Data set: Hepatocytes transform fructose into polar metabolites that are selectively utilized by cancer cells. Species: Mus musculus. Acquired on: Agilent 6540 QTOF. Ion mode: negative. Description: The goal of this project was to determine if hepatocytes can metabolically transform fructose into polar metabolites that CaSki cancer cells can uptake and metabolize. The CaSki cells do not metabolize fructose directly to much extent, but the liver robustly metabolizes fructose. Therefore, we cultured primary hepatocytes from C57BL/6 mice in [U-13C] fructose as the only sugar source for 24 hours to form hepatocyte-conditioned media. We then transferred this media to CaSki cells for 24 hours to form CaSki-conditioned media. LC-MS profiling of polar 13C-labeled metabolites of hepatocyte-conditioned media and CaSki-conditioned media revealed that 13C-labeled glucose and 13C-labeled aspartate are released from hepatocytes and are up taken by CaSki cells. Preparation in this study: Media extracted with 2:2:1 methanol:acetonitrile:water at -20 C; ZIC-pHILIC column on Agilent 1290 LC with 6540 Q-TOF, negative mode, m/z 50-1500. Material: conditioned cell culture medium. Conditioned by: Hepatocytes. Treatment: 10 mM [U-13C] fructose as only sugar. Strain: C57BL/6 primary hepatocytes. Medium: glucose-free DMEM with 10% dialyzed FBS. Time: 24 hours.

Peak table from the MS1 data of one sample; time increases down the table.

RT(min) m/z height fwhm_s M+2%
16.66 252.937 1.0e3 16 -
16.66 282.984 6.5e2 27 -
16.67 338.978 1.4e3 11 -
16.67 280.989 1.1e3 12 -
16.67 200.955 1.0e3 26 -
16.67 112.985 6.8e2 23 -
16.67 501.148 5.7e2 20 -
16.69 390.981 6.0e2 6 -
16.71 448.893 7.6e2 15 -
16.71 151.001 5.7e2 21 -
16.72 490.974 1.1e3 8 -
16.72 95.981 1.0e3 60 -
16.72 346.872 8.1e2 7 -
16.74 234.933 1.7e3 22 -
16.74 193.024 1.2e3 42 -
16.74 149.012 7.2e2 10 -
16.74 936.873 5.8e2 40 -
16.76 372.906 9.5e2 20 -
16.79 252.941 8.6e2 6 -
16.81 348.879 6.8e2 6 -
16.82 234.936 1.7e3 19 -
16.82 210.988 6.1e2 10 -
16.86 388.972 1.4e3 35 -
16.86 348.872 7.9e2 13 -
16.87 194.870 6.2e2 11 -
16.89 90.972 6.7e2 45 -
16.89 351.810 6.6e2 6 -
16.91 274.918 9.5e2 8 -
16.91 294.182 6.8e2 10 -
16.91 268.990 6.2e2 14 -
16.92 95.982 8.5e2 22 -
16.94 90.971 6.2e2 12 -
16.94 160.948 5.9e2 7 -
16.94 900.803 5.8e2 14 -
16.96 350.314 8.9e2 6 -
16.96 172.998 5.9e2 8 -
16.99 501.153 6.3e2 24 -
17.01 282.989 6.9e2 6 -
17.01 351.815 6.5e2 13 -
17.01 180.989 6.1e2 11 -
17.01 228.999 5.8e2 5 -
17.02 150.998 6.7e2 12 -
17.02 372.979 6.3e2 12 -
17.04 374.880 8.4e2 30 -
17.04 120.996 6.5e2 17 -
17.04 292.946 5.6e2 6 -
17.06 351.931 1.0e3 10 -
17.06 322.985 6.6e2 32 -
17.06 160.945 6.4e2 13 -
17.07 352.927 9.0e2 14 -
17.09 105.937 1.6e3 212 -
17.09 112.938 1.1e3 56 -
17.09 283.267 1.0e3 33 -
17.09 230.987 9.9e2 8 -
17.09 111.008 9.7e2 104 -
17.09 282.985 8.3e2 25 -
17.09 118.998 8.1e2 39 -
17.09 564.933 7.6e2 18 -
17.09 160.951 5.9e2 6 -
17.11 180.991 6.3e2 17 -
17.12 392.881 1.5e3 27 -
17.12 514.942 8.1e2 18 -
17.12 117.955 6.2e2 16 -
17.14 501.157 6.3e2 22 -
17.16 683.273 1.4e3 58 -
17.16 294.180 8.0e2 16 -
17.17 222.994 6.4e2 7 -
17.19 230.990 1.1e3 17 -
17.19 147.029 5.6e2 11 -
17.21 90.972 7.6e2 27 -
17.21 149.009 7.6e2 27 -
17.22 438.966 9.6e2 16 -
17.22 200.959 8.2e2 23 -
17.22 194.870 8.1e2 15 -
17.22 494.972 7.2e2 41 -
17.24 191.134 1.4e3 7 -
17.24 372.971 1.0e3 23 -
17.24 210.986 6.6e2 22 -
17.24 352.922 5.8e2 14 -
17.26 390.985 6.6e2 27 -
17.26 325.187 6.1e2 17 -
17.27 490.968 1.4e3 101 -
17.29 388.972 1.5e3 72 -
17.29 438.971 1.2e3 10 -
17.29 205.836 6.1e2 26 -
17.31 283.266 9.9e2 11 -
17.31 428.841 7.5e2 15 -
17.36 158.994 1.2e3 57 -
17.36 60.994 1.1e3 50 -
17.36 419.837 6.7e2 14 -
17.37 193.027 8.6e2 24 -
17.39 372.904 1.3e3 29 -
17.39 561.875 7.4e2 5 -
17.39 290.993 7.3e2 70 -
17.39 239.978 6.0e2 16 -
17.39 115.004 5.6e2 49 -
17.41 724.835 1.6e3 136 -
17.41 111.007 1.1e3 40 -
17.41 87.007 6.0e2 23 -
17.42 272.982 9.8e2 8 -
17.42 196.868 9.6e2 27 -
17.42 417.841 7.9e2 19 -
17.42 222.991 7.0e2 22 -
17.42 106.004 6.7e2 50 -
17.44 338.909 1.2e3 37 -
17.44 348.876 9.1e2 28 -
17.46 651.817 6.5e2 9 -
17.46 702.849 6.4e2 16 -
17.47 426.841 8.2e2 20 -
17.49 428.839 9.8e2 25 -
17.49 649.810 9.3e2 34 -
17.49 172.994 7.0e2 13 -
17.49 257.944 6.4e2 5 -
17.49 114.936 6.4e2 22 -
17.49 119.000 6.1e2 38 -
17.51 176.961 9.8e2 18 -
17.51 125.901 9.8e2 75 -
17.51 651.809 7.8e2 27 -
17.51 746.818 7.3e2 44 -
17.51 282.991 6.7e2 17 -
17.52 372.977 6.5e2 13 -
17.52 104.000 5.6e2 8 -
17.56 544.970 8.1e2 38 -
17.57 438.971 9.9e2 53 -
17.57 561.882 8.9e2 39 -
17.57 570.851 7.9e2 45 -
17.59 372.903 8.9e2 11 -
17.59 149.009 7.5e2 18 -
17.59 112.939 5.9e2 9 -
17.61 325.190 6.8e2 13 -
17.64 138.990 1.7e3 27 -
17.64 256.237 6.1e2 23 -
17.66 338.906 1.2e3 16 -
17.66 194.870 8.6e2 23 -
17.67 280.989 9.5e2 14 -
17.67 488.967 7.4e2 21 -
17.67 210.983 7.0e2 29 -
17.67 419.844 6.0e2 9 -
17.69 196.941 1.4e3 91 -
17.69 346.874 1.3e3 56 -
17.69 175.965 8.1e2 9 -
17.71 140.984 1.4e3 164 -
17.71 106.005 8.0e2 7 -
17.71 123.994 5.7e2 8 -
17.72 724.831 9.4e2 11 -
17.74 116.981 2.0e3 11 -
17.74 348.873 1.1e3 30 -
17.74 60.995 1.0e3 21 -
17.74 644.967 1.0e3 32 -
17.74 103.004 5.7e2 10 -
17.76 330.912 1.9e3 10 -
17.76 272.983 8.6e2 27 -
17.79 177.007 1.3e3 16 -
17.81 325.186 8.2e2 23 -
17.82 544.978 9.7e2 13 -
17.84 312.906 6.9e2 43 -
17.84 200.956 6.4e2 10 -
17.86 330.907 1.8e3 53 -
17.86 194.874 1.0e3 18 -
17.86 372.973 7.3e2 5 -
17.87 194.991 1.8e3 60 -
17.87 175.065 1.3e3 9 -
17.87 262.959 9.8e2 27 -
17.87 426.842 8.3e2 26 -
17.87 106.002 6.2e2 10 -
17.89 262.957 1.1e3 7 -
17.91 311.172 7.3e2 50 -
17.91 149.007 6.7e2 20 -
17.91 210.980 6.5e2 26 -
17.91 340.988 6.0e2 14 -
17.92 351.314 8.9e2 5 -
17.92 191.136 7.5e2 9 -
17.92 182.991 6.7e2 36 -
17.94 372.906 1.3e3 38 -
17.94 123.993 6.1e2 8 -
17.96 104.000 6.2e2 30 -
17.96 193.030 5.7e2 25 -
17.97 182.995 7.1e2 9 -
17.99 230.988 1.2e3 51 -
17.99 372.975 6.7e2 9 -
17.99 322.983 6.3e2 17 -
17.99 428.839 6.1e2 12 -
18.01 311.175 7.6e2 18 -
18.02 106.004 6.4e2 9 -
18.02 351.311 5.7e2 21 -
18.07 350.923 1.6e3 15 -
18.07 419.838 7.9e2 40 -
18.07 176.845 6.1e2 18 -
18.07 205.836 5.9e2 13 -
18.09 128.036 9.8e2 16 -
18.09 178.845 5.8e2 15 -
18.09 175.965 5.6e2 5 -
18.11 194.991 1.9e3 19 -
18.11 372.903 9.3e2 28 -
18.11 256.243 6.9e2 23 -
18.11 284.271 6.7e2 44 -
18.11 390.986 6.1e2 49 -
18.12 438.966 8.3e2 42 -
18.12 290.992 5.7e2 9 -
18.14 194.870 9.4e2 26 -
